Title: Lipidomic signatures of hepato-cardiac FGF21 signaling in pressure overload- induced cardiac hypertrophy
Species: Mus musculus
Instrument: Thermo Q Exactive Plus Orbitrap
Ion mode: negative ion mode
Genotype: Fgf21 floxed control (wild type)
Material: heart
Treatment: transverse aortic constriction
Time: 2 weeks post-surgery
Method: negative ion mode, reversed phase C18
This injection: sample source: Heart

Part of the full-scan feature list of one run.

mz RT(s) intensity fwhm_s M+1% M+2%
860.546 415 1.8e5 7 - -
974.491 415 1.2e5 7 - -
303.007 415 9.7e4 24 - -
399.010 415 9.1e4 21 - -
299.016 415 7.7e4 13 - -
443.016 415 6.5e4 6 - -
940.538 416 1.6e5 6 - -
655.041 416 7.9e4 7 - -
767.523 417 2.2e5 15 - -
790.702 417 2.0e5 6 68 -
796.529 417 1.4e5 15 - -
381.020 417 1.1e5 6 - -
285.001 417 9.4e4 13 - -
183.006 417 8.4e4 7 - -
529.031 417 7.7e4 24 - -
910.439 417 2.1e5 17 - -
912.440 417 2.1e5 16 - -
781.522 417 1.9e5 8 - -
776.526 417 1.9e5 7 - -
975.490 417 1.7e5 11 - -
789.696 417 1.7e5 6 - -
267.010 418 1.2e5 12 - -
501.037 418 1.1e5 6 - -
860.440 418 3.1e5 13 61 -
577.032 418 8.0e4 30 - -
911.438 419 3.6e5 20 - -
311.169 420 1.3e5 21 - -
806.535 421 2.1e5 24 - -
822.539 422 3.5e5 8 - -
481.013 423 9.3e4 11 - -
761.821 423 1.5e5 11 - -
763.203 424 1.2e5 14 - -
401.006 424 1.1e5 6 - -
214.993 425 1.0e5 6 - -
792.555 426 2.1e5 10 - -
170.986 426 1.7e5 7 - -
200.858 426 2.5e5 6 - -
849.548 426 1.5e5 10 - -
159.978 426 1.4e5 9 - -
807.538 427 1.3e5 7 - -
333.019 427 1.0e5 7 - -
152.995 427 7.7e4 7 - -
289.012 427 7.0e4 6 - -
820.423 428 1.8e5 4 - -
349.013 428 1.5e5 8 - -
846.439 428 1.2e5 5 - -
259.001 428 1.1e5 3 - -
662.477 428 1.0e5 4 - -
245.004 428 8.7e4 5 - -
726.509 429 2.1e5 6 - -
760.515 429 1.8e5 10 - -
473.283 429 9.6e4 6 - -
501.037 429 8.5e4 9 - -
192.988 429 7.9e4 7 - -
431.016 429 7.8e4 7 - -
235.000 429 7.0e4 4 - -
217.012 429 6.8e4 3 - -
937.453 430 3.0e5 11 61 -
200.997 430 1.2e5 8 - -
475.022 430 8.3e4 5 - -
611.034 430 7.5e4 6 - -
447.028 430 7.3e4 4 - -
299.016 431 9.1e4 8 - -
423.008 431 7.7e4 6 - -
383.015 431 7.5e4 5 - -
819.539 431 3.1e5 11 - -
285.000 431 9.9e4 18 - -
186.998 432 9.7e4 5 - -
381.020 432 9.6e4 7 - -
241.010 432 9.0e4 6 - -
886.455 433 2.9e5 7 47 -
399.010 433 1.4e5 9 - -
770.514 433 1.4e5 7 - -
415.021 433 9.3e4 6 - -
936.455 433 1.8e5 14 - -
267.010 433 1.4e5 12 - -
789.252 433 1.3e5 7 - -
743.526 434 2.8e5 4 - -
519.027 434 9.6e4 4 - -
204.939 434 8.1e4 7 - -
744.531 435 2.5e5 7 - -
180.989 435 8.2e4 6 - -
856.512 437 1.9e5 12 - -
774.536 437 2.1e5 8 - -
917.542 437 1.5e5 9 - -
197.002 437 9.4e4 42 - -
868.535 438 1.4e5 10 - -
756.519 438 1.0e5 3 - -
766.540 439 1.2e5 8 - -
212.997 439 8.5e4 7 - -
760.514 439 9.8e4 4 - -
951.490 440 3.1e5 12 67 -
332.998 440 1.4e5 4 - -
349.013 440 1.3e5 10 - -
801.814 440 1.0e5 7 - -
437.024 440 1.0e5 37 - -
399.010 440 9.3e4 10 - -
451.003 440 7.6e4 13 - -
199.001 440 7.5e4 10 - -
916.539 440 2.7e5 10 - -
742.513 440 1.8e5 4 - -
577.032 440 7.9e4 35 - -
870.547 442 1.7e5 13 - -
447.028 442 1.1e5 8 - -
281.006 442 8.9e4 18 - -
202.996 442 8.5e4 7 - -
445.032 442 8.3e4 35 - -
381.000 442 7.4e4 12 - -
297.017 442 6.8e4 19 - -
156.980 442 2.4e5 75 - -
200.997 442 1.4e5 32 - -
208.983 442 9.3e4 12 - -
205.009 442 7.8e4 36 - -
218.988 443 1.5e5 41 - -
308.998 443 1.2e5 15 - -
519.027 443 1.0e5 34 - -
397.031 443 9.7e4 8 - -
186.998 443 9.1e4 32 - -
160.891 443 9.0e4 29 - -
473.005 443 7.4e4 11 - -
334.997 443 7.3e4 4 - -
521.044 443 6.5e4 8 - -
950.492 444 1.7e5 8 - -
351.009 444 1.3e5 9 - -
323.014 444 1.2e5 33 - -
427.022 444 8.9e4 10 - -
770.514 444 8.5e4 9 - -
159.893 444 8.0e4 20 - -
725.044 444 8.0e4 6 - -
527.016 444 7.6e4 5 - -
202.939 444 7.6e4 28 - -
611.034 444 7.2e4 12 - -
183.006 444 6.9e4 34 - -
537.018 444 6.9e4 6 - -
241.010 445 1.5e5 29 - -
188.997 445 1.3e5 45 - -
469.030 445 1.0e5 30 - -
337.030 445 9.6e4 12 - -
467.034 445 9.4e4 30 - -
483.045 445 9.3e4 10 - -
455.015 445 7.6e4 32 - -
336.993 445 7.2e4 6 - -
525.019 445 7.2e4 9 - -
547.058 445 6.8e4 8 - -
493.050 445 6.5e4 20 - -
696.498 445 2.8e5 9 - -
228.992 445 7.7e4 5 - -
369.000 445 7.6e4 14 - -
403.002 445 6.9e4 7 - -
217.009 445 6.9e4 4 - -
215.013 445 6.7e4 37 - -
688.493 446 3.4e5 9 49 -
822.439 446 1.3e5 12 - -
479.034 446 8.6e4 35 - -
461.044 446 7.2e4 13 - -
320.998 446 6.6e4 4 - -
171.019 446 6.5e4 9 - -
769.558 447 1.7e5 13 - -
978.508 447 1.5e5 13 - -
229.009 447 9.4e4 32 - -
156.894 447 8.3e4 22 - -
569.024 447 8.2e4 17 - -
289.012 447 7.2e4 30 - -
782.535 447 6.9e4 13 - -
245.004 447 6.7e4 10 - -
243.008 447 6.5e4 7 - -
708.498 448 2.9e5 9 48 -
697.502 448 1.4e5 11 - -
607.023 448 6.5e4 8 - -
777.549 448 1.8e5 10 - -
942.554 448 1.6e5 14 - -
259.001 448 1.6e5 11 - -
976.507 448 1.3e5 15 - -
202.993 448 1.0e5 19 - -
515.015 448 9.9e4 17 - -
483.009 448 9.5e4 11 - -
176.997 448 9.5e4 21 - -
579.028 448 8.6e4 34 - -
485.025 448 7.7e4 19 - -
389.007 448 7.4e4 19 - -
190.993 448 6.6e4 22 - -
417.017 449 1.3e5 7 - -
487.021 449 9.1e4 40 - -
357.000 449 8.4e4 11 - -
262.995 449 7.9e4 34 - -
435.027 449 7.3e4 10 - -
619.022 449 7.1e4 10 - -
581.007 449 6.7e4 13 - -
411.028 449 6.5e4 11 - -
822.567 449 1.4e5 9 57 -
180.988 449 9.3e4 16 - -
511.040 449 8.5e4 32 - -
401.042 449 7.5e4 31 - -
417.001 449 7.4e4 8 - -
445.012 449 7.2e4 14 - -
549.038 449 7.1e4 19 - -
651.049 449 6.8e4 13 - -
768.556 450 3.6e5 11 - -
838.552 450 2.7e5 12 - -
818.551 450 1.2e5 7 - -
